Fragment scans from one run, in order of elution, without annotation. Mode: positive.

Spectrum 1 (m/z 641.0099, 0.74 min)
Mass,Height
212.915,71
229.914,100
238.890,71
246.917,75
335.141,89
337.188,100
351.855,68
354.094,61
461.025,86
474.864,68
541.124,75
549.165,82
581.907,82
603.145,86
616.877,100
622.033,86
622.128,93
622.768,71

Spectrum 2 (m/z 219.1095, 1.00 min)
Mass,Height
107.089,18
184.096,24
200.949,17
202.106,34
214.931,21
217.104,78
219.113,100

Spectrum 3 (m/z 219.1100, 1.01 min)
Mass,Height
113.061,18
136.929,24
141.065,48
149.007,18
168.919,22
174.114,34
190.025,35
191.001,20
194.985,18
196.937,31
201.967,27
217.108,100
219.110,53

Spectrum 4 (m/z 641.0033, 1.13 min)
Mass,Height
207.987,34
292.898,34
322.809,63
335.167,37
394.959,32
414.483,49
447.944,47
484.922,32
489.441,37
504.268,42
534.896,34
548.632,37
575.604,36
580.961,42
602.031,37
620.773,34
632.090,37
641.006,100

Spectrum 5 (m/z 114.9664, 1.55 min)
Mass,Height
74.934,38
90.949,100

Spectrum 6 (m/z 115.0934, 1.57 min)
Mass,Height
92.948,48
97.992,41
104.017,55
115.095,100

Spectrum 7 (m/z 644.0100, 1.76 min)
Mass,Height
85.029,5
354.855,8
371.925,5
372.018,6
406.802,5
416.968,5
449.739,5
470.049,5
506.218,6
524.808,4
602.026,14
607.069,5
634.770,3
639.997,4
641.012,8
641.510,7
644.012,100

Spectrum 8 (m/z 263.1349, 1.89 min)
Mass,Height
163.189,9
181.014,4
184.990,4
195.011,6
201.019,4
229.061,4
230.927,6
236.127,6
246.098,8
261.129,100
263.132,45

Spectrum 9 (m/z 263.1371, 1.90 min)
Mass,Height
192.242,2
198.036,4
200.799,2
233.005,2
243.049,3
245.050,4
254.995,2
256.956,2
260.872,3
261.056,3
261.095,6
261.131,100
263.138,24

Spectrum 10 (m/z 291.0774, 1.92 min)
Mass,Height
90.977,8
140.031,7
165.064,5
169.039,4
185.937,6
189.044,4
207.068,7
219.027,4
221.069,7
228.019,12
233.093,5
247.007,6
247.090,6
265.098,5
267.992,5
289.053,5
289.089,100
291.081,50

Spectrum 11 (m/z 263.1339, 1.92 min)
Mass,Height
123.911,3
147.012,3
147.965,5
175.125,1
221.097,2
243.004,2
250.133,3
261.096,3
261.129,100
263.135,34

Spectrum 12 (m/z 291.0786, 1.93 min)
Mass,Height
156.105,4
163.021,4
165.058,3
209.996,3
212.064,4
219.038,4
222.817,4
231.076,3
232.080,4
232.931,3
233.087,3
249.062,3
262.053,3
267.035,3
278.901,4
286.925,5
289.089,100
291.083,29

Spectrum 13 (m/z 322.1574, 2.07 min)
Mass,Height
162.951,7
164.035,10
193.071,7
202.016,6
227.200,9
249.297,9
251.914,10
274.027,7
284.993,8
296.860,7
297.980,10
303.141,100
304.148,22
317.094,9
322.156,70

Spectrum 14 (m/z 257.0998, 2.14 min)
Mass,Height
83.087,7
85.065,8
186.993,6
187.082,7
205.037,8
239.141,16
257.100,100

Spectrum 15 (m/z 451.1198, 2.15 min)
Mass,Height
142.936,12
175.121,5
182.073,11
202.044,5
240.907,5
252.926,7
261.031,5
287.151,5
293.022,6
305.166,6
331.175,17
332.181,5
334.941,5
372.173,8
374.832,7
412.239,7
449.075,6
451.122,100

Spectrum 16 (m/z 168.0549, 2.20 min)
Mass,Height
82.024,2
84.960,12
85.038,3
113.040,3
114.960,3
126.045,2
126.971,3
133.013,2
135.051,4
139.051,13
140.053,3
144.965,3
146.051,4
148.059,7
151.094,3
155.042,3
162.010,6
168.055,100

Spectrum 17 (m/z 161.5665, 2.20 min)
Mass,Height
103.050,32
109.034,21
113.035,39
126.044,70
135.050,27
139.054,78
143.000,54
145.021,53
148.057,100

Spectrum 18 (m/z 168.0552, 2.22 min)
Mass,Height
84.959,16
98.010,3
111.080,3
117.037,5
126.047,5
132.978,2
133.016,4
133.033,4
134.057,6
139.054,23
148.058,7
148.974,4
149.021,5
151.098,3
155.045,3
163.025,3
168.055,100

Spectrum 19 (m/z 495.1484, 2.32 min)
Mass,Height
121.093,3
125.000,2
156.076,3
195.055,3
283.120,5
300.932,3
327.156,4
375.201,11
377.186,3
397.961,3
429.679,4
433.051,3
435.287,3
437.085,2
448.910,3
466.553,3
493.125,3
495.149,100

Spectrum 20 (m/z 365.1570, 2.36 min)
Mass,Height
191.109,1
305.160,9
363.161,100
365.158,53

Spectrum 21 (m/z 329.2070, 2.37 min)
Mass,Height
89.060,97
90.063,5
107.073,3
133.086,97
134.088,11
135.089,2
151.096,2
177.112,47
178.115,4
195.125,2
221.138,8
222.146,2
239.150,8
283.176,7
284.182,3
327.150,2
327.201,100
329.212,4

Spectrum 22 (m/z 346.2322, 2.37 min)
Mass,Height
87.044,1
89.060,40
90.064,3
133.086,44
134.090,3
177.112,18
178.114,3
183.077,2
195.123,1
221.137,4
222.143,2
239.150,3
283.170,2
327.201,100
328.205,32
329.206,6
344.226,7

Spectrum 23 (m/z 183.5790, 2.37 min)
Mass,Height
97.969,7
113.038,7
113.963,17
115.981,6
126.045,30
135.047,6
139.051,16
141.961,9
148.056,6
152.061,8
158.972,5
159.969,25
160.058,7
161.064,100
162.055,9
163.025,7
165.091,7
181.036,12

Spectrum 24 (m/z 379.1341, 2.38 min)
Mass,Height
158.029,5
162.952,7
177.040,6
207.055,12
233.070,17
241.930,6
248.980,6
251.078,10
256.024,7
277.103,6
291.109,7
319.139,11
320.148,7
321.120,6
335.132,5
361.159,6
377.142,100
379.132,81

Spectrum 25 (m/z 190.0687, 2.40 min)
Mass,Height
80.945,5
107.019,4
118.068,4
121.971,5
126.045,8
133.035,5
143.003,5
146.061,24
148.059,6
161.061,23
190.068,100

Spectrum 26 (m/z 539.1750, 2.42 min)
Mass,Height
83.025,4
142.056,3
244.823,3
275.074,4
283.108,3
339.047,4
345.100,3
349.179,4
370.014,4
419.230,11
420.232,4
437.230,3
446.097,3
453.164,3
454.201,4
490.109,4
521.209,3
539.170,100

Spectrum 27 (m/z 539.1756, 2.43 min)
Mass,Height
166.082,4
205.136,3
238.967,4
241.102,4
254.131,4
275.088,4
284.096,5
354.938,3
419.227,21
420.221,6
434.088,4
435.227,4
439.226,5
482.401,4
508.480,4
537.032,4
537.163,4
539.175,100

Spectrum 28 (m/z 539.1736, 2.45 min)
Mass,Height
151.035,6
155.068,6
265.095,5
265.159,6
278.088,5
283.112,5
289.952,6
301.092,7
307.044,5
313.960,5
360.358,5
412.124,9
419.218,31
420.227,7
437.291,8
475.673,6
523.255,7
539.175,100

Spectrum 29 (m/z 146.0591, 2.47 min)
Mass,Height
103.050,9
122.021,12
128.045,12
146.059,100

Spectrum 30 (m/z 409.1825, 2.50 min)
Mass,Height
186.120,1
187.011,1
187.105,1
207.057,1
248.277,1
277.099,1
331.174,2
349.054,1
349.904,1
360.050,1
363.157,2
364.018,1
371.685,1
385.994,1
389.176,1
406.366,1
407.188,75
409.183,100

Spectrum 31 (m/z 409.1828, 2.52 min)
Mass,Height
318.027,1
349.182,13
350.186,3
365.150,1
383.992,1
407.095,1
407.189,100
409.183,55

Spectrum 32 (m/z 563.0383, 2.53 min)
Mass,Height
156.013,4
157.015,2
271.031,10
272.031,2
273.030,3
290.012,1
293.013,100
294.018,16
295.013,7
296.028,2
311.022,7
311.106,2
313.019,2
345.002,2
365.016,1
481.091,2
481.262,14
482.268,5

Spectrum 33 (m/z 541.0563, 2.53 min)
Mass,Height
92.048,1
108.045,2
116.028,2
156.012,50
157.014,3
158.007,2
270.978,2
271.032,100
272.037,17
273.029,7
459.281,1

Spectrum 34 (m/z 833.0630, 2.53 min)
Mass,Height
271.026,2
293.014,100
294.016,12
295.011,9
311.023,5
363.008,1
563.038,18
564.046,6
565.045,2
583.045,1

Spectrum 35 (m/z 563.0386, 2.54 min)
Mass,Height
138.844,2
156.011,6
213.062,2
216.090,2
271.026,4
293.015,100
293.134,2
294.018,12
295.008,8
305.022,3
311.021,4
340.808,2
362.997,3
443.824,2
474.826,2
481.169,3
481.260,18
482.268,5

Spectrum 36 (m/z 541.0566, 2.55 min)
Mass,Height
89.062,1
108.044,2
116.030,2
133.083,2
156.012,48
157.014,6
158.007,5
269.143,2
271.031,100
271.109,2
271.999,1
272.033,10
273.027,8
273.065,2
276.068,1
459.290,3
460.273,1

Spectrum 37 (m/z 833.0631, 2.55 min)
Mass,Height
271.032,7
292.965,1
293.013,100
294.018,12
295.013,10
311.028,6
315.011,1
347.038,1
370.891,1
422.133,1
560.177,1
563.041,19
564.039,2
565.045,4
566.034,2
573.001,1
631.537,1
657.544,1

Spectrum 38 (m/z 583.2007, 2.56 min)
Mass,Height
133.105,4
191.089,3
195.060,4
279.021,4
289.075,3
317.075,4
323.085,3
341.070,3
347.006,6
377.117,4
418.057,4
463.253,10
463.916,5
482.260,4
552.335,3
569.076,3
581.038,4
583.198,100

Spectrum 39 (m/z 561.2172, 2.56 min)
Mass,Height
123.085,11
221.061,11
224.146,10
228.040,11
276.078,10
291.115,11
292.979,10
293.016,70
294.011,13
321.084,17
354.168,10
361.223,14
362.962,13
435.835,10
481.260,100
482.270,18
483.264,11
498.178,14

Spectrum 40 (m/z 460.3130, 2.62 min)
Mass,Height
89.063,19
133.082,21
134.100,11
252.067,10
271.046,9
278.952,9
323.983,10
364.932,9
371.225,11
397.238,9
400.191,9
415.254,38
416.248,20
417.256,9
438.995,9
455.520,9
458.217,8
460.309,100

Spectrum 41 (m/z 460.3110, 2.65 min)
Mass,Height
133.085,10
154.942,5
185.104,5
221.131,5
243.126,7
244.959,5
265.166,6
270.932,6
279.162,8
285.943,9
303.068,6
358.884,5
414.913,5
415.255,33
416.262,16
439.079,5
443.217,9
460.311,100

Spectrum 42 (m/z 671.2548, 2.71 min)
Mass,Height
214.221,5
237.084,9
273.947,10
301.090,5
377.183,6
418.033,11
423.151,7
525.287,5
550.506,6
561.280,7
569.300,14
571.021,6
571.309,13
602.019,5
606.162,5
644.522,7
658.339,6
671.250,100

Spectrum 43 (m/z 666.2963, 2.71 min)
Mass,Height
149.096,5
233.046,5
277.100,4
321.127,4
345.021,4
405.135,6
425.120,6
433.062,6
453.210,5
493.228,4
504.856,5
514.078,5
541.259,9
569.316,100
570.319,50
585.268,5
622.029,13
663.279,6

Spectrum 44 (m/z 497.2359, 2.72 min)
Mass,Height
115.112,1
197.062,1
199.919,2
255.161,1
350.184,1
367.023,1
387.110,2
393.209,3
419.001,2
435.108,1
438.733,1
451.205,2
457.063,2
494.694,1
495.152,3
495.243,63
495.418,2
497.236,100

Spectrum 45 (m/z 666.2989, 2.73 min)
Mass,Height
130.022,9
251.080,6
283.007,7
303.115,8
305.121,6
396.969,6
459.295,8
504.067,8
543.158,8
551.296,10
569.315,100
570.321,30
571.320,8
583.278,7
586.294,7
626.372,11
653.012,8
663.287,9

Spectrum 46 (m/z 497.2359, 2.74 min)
Mass,Height
106.010,1
157.098,1
179.014,1
183.782,1
305.151,1
317.083,1
319.140,1
345.898,1
363.166,2
375.089,1
451.225,1
472.956,1
477.231,1
492.272,1
494.580,1
495.075,1
495.240,86
497.236,100

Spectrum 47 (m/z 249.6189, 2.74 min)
Mass,Height
89.059,11
139.052,22
145.018,23
161.066,24
163.028,24
174.072,9
181.038,20
183.075,19
189.046,23
196.085,13
205.036,9
205.090,49
207.052,58
218.106,12
225.070,9
227.104,100
228.107,16
233.069,58

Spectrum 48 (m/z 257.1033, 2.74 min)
Mass,Height
134.973,10
138.032,10
147.037,46
147.101,10
152.058,10
158.978,10
160.047,24
160.936,10
160.989,11
161.042,10
179.002,13
182.057,11
204.076,27
205.013,10
206.020,15
235.088,12
249.041,18
257.102,100

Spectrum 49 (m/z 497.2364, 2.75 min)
Mass,Height
437.235,12
438.246,2
495.241,100
497.238,29

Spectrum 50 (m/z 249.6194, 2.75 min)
Mass,Height
133.134,7
145.019,11
152.060,6
161.063,17
163.027,24
163.058,8
183.078,25
189.040,9
196.092,8
205.040,8
205.091,33
207.054,76
208.054,7
219.941,7
225.068,7
227.104,100
231.052,9
233.067,25

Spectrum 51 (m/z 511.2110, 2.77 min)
Mass,Height
163.031,3
204.967,2
217.116,3
233.067,2
239.946,4
277.092,2
299.035,3
328.203,2
376.230,3
389.177,2
393.208,8
407.133,2
450.116,2
451.213,18
452.217,9
453.202,2
509.221,100
511.216,30

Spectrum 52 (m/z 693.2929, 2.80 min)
Mass,Height
151.076,14
253.125,10
297.059,10
301.143,11
400.025,12
431.006,9
494.169,9
507.882,11
608.399,13
613.286,9
613.339,100
614.291,11
614.338,38
615.355,22
651.755,10
658.038,9
690.875,10
693.292,16

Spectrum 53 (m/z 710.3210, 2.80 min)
Mass,Height
167.111,5
207.058,5
220.127,5
277.090,5
285.022,5
345.268,5
429.033,5
508.879,6
591.127,5
595.325,5
613.340,100
614.342,38
615.136,5
615.312,5
619.052,6
661.697,5
674.106,8
685.680,6

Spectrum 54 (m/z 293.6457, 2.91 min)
Mass,Height
89.061,21
145.016,28
161.066,34
163.029,23
174.073,35
183.076,29
189.044,23
196.082,42
207.054,58
218.098,28
225.067,11
227.105,15
233.070,37
249.116,35
251.080,100
271.129,93
277.096,36
278.099,12

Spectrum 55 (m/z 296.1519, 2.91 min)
Mass,Height
89.056,6
144.078,6
167.999,5
180.916,6
181.050,4
187.047,5
197.090,5
206.086,5
234.069,8
235.074,4
249.717,6
253.050,5
263.036,5
265.041,5
273.128,5
277.105,6
294.146,22
296.154,100

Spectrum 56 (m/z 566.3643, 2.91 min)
Mass,Height
87.044,2
89.060,23
131.070,1
133.086,27
134.090,2
175.097,1
177.113,11
221.139,4
265.165,3
309.189,1
353.216,2
397.241,1
503.302,1
547.332,65
548.336,16
549.340,5
564.359,100
566.365,6

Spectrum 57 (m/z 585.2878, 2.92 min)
Mass,Height
363.169,1
525.286,9
527.291,1
583.213,1
583.294,100
585.289,62

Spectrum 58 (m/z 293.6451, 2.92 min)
Mass,Height
119.020,11
145.018,26
161.064,22
163.028,12
174.075,11
181.036,16
187.030,12
196.087,21
205.090,22
207.053,54
218.099,28
225.063,16
227.101,17
233.068,54
249.118,50
251.082,61
271.130,100
277.096,46

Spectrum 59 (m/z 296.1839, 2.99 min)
Mass,Height
80.054,11
89.060,72
90.064,9
98.065,6
102.069,54
111.074,5
124.081,37
131.076,6
133.087,100
134.085,10
142.075,6
146.088,7
155.099,38
168.107,5
169.115,6
177.112,38
199.128,7
221.146,7

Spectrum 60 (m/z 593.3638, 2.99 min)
Mass,Height
87.043,4
89.060,58
131.069,4
133.086,64
134.090,3
175.097,5
177.112,45
221.138,14
265.162,9
283.178,3
309.189,5
327.201,4
353.218,4
397.243,4
503.303,4
547.330,5
591.360,100
593.369,6

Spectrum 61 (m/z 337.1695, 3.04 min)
Mass,Height
89.060,17
133.086,14
144.077,8
145.017,3
166.089,7
177.110,5
188.105,6
196.084,3
207.054,4
210.116,9
218.100,6
233.065,3
251.080,12
277.095,5
315.160,7
315.660,3
329.187,8
337.170,100

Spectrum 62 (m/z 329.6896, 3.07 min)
Mass,Height
89.062,100
90.066,12
95.086,11
131.064,10
133.085,31
134.086,9
144.077,69
166.057,9
166.092,66
177.113,28
188.109,25
193.068,9
210.123,10
231.082,9
235.853,9
265.160,8
286.925,8
289.020,8

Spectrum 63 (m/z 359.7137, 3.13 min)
Mass,Height
87.046,8
89.060,100
133.087,56
144.075,25
166.091,26
177.111,25
188.105,35
189.044,7
205.093,7
210.115,27
217.109,8
221.137,8
232.131,16
251.078,21
321.124,8
337.174,11
351.202,35
351.701,11

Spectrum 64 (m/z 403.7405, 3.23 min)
Mass,Height
89.060,92
133.086,100
144.077,53
163.029,16
166.090,65
177.111,65
188.103,31
199.127,17
210.119,24
218.100,12
221.141,29
232.129,53
233.071,22
254.143,27
276.159,26
384.238,24
395.229,76
395.732,17

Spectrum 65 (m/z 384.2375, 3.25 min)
Mass,Height
80.056,17
87.046,14
89.061,71
91.075,7
102.066,27
111.075,16
124.081,14
131.069,8
133.086,100
155.098,16
164.105,11
177.112,57
178.122,9
183.150,14
199.127,8
205.134,22
219.124,7
221.141,10

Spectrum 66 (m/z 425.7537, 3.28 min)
Mass,Height
89.060,100
117.091,10
133.086,82
144.077,21
166.090,54
177.111,37
188.104,31
199.123,10
210.118,31
221.140,23
232.131,36
233.064,10
243.146,9
254.149,18
406.246,27
406.751,23
417.238,70
417.741,26

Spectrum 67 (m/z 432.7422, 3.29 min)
Mass,Height
89.059,87
103.041,26
133.084,78
147.064,24
177.114,100
179.009,28
210.090,24
232.127,27
287.686,27
330.146,24
364.168,24
366.169,26
393.176,28
395.219,24
415.976,27
422.715,25
424.228,56
430.188,26

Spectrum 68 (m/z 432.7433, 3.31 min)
Mass,Height
89.060,100
103.042,36
133.086,52
147.063,51
177.117,45
199.125,36
207.029,34
208.123,49
210.120,51
221.133,61
254.146,51
283.145,40
347.160,37
389.184,52
393.218,39
413.247,36
415.213,40
424.718,35

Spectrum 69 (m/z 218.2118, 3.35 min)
Mass,Height
95.085,8
106.087,5
135.113,7
137.101,7
150.984,7
163.023,4
166.946,5
166.975,5
174.083,8
183.134,4
196.974,6
212.948,6
218.213,100

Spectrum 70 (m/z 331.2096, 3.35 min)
Mass,Height
130.091,7
199.131,5
227.117,5
235.861,10
254.099,4
255.111,5
280.029,9
286.887,6
297.109,6
301.112,4
309.055,6
311.206,6
314.178,4
315.144,5
329.197,29
329.244,4
329.651,7
331.207,100

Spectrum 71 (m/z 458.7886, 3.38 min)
Mass,Height
87.046,12
89.060,98
111.078,9
133.087,100
155.099,13
166.089,26
175.099,11
177.113,57
188.103,12
199.128,26
210.119,25
221.138,30
232.129,9
239.150,11
243.154,11
265.167,13
450.271,12
457.235,18

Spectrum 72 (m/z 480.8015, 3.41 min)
Mass,Height
89.060,100
133.085,99
144.079,20
155.101,12
166.091,23
175.099,9
177.112,61
188.102,23
199.126,17
210.116,21
221.138,36
232.133,10
243.151,13
265.165,20
397.243,8
472.288,16
479.248,47
480.801,7

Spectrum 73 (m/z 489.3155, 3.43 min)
Mass,Height
89.059,90
103.036,14
133.084,100
134.088,14
144.078,32
177.115,20
188.108,14
210.119,20
221.134,17
232.128,21
247.954,13
254.140,14
265.163,17
472.796,15
480.804,18
483.275,19
483.776,15
487.263,22

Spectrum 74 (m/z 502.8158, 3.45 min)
Mass,Height
89.060,100
131.073,8
133.086,85
134.087,9
144.079,12
166.092,25
177.112,57
188.105,30
199.125,26
210.117,20
221.141,32
232.129,13
243.153,22
265.165,19
309.188,8
494.303,12
501.264,31
502.814,9

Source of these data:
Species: Homo sapiens
Mass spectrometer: maXis impact HD
Preparation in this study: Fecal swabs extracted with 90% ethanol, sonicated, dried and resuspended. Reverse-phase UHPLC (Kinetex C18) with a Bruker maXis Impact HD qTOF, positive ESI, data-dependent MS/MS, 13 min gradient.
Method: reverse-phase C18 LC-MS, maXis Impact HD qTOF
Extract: 90% ethanol-water
Material: stool (fecal swab)
Title: American Gut Phase 1 - Metabolomics
Keywords: human, stool, fecal, metabolome
Repository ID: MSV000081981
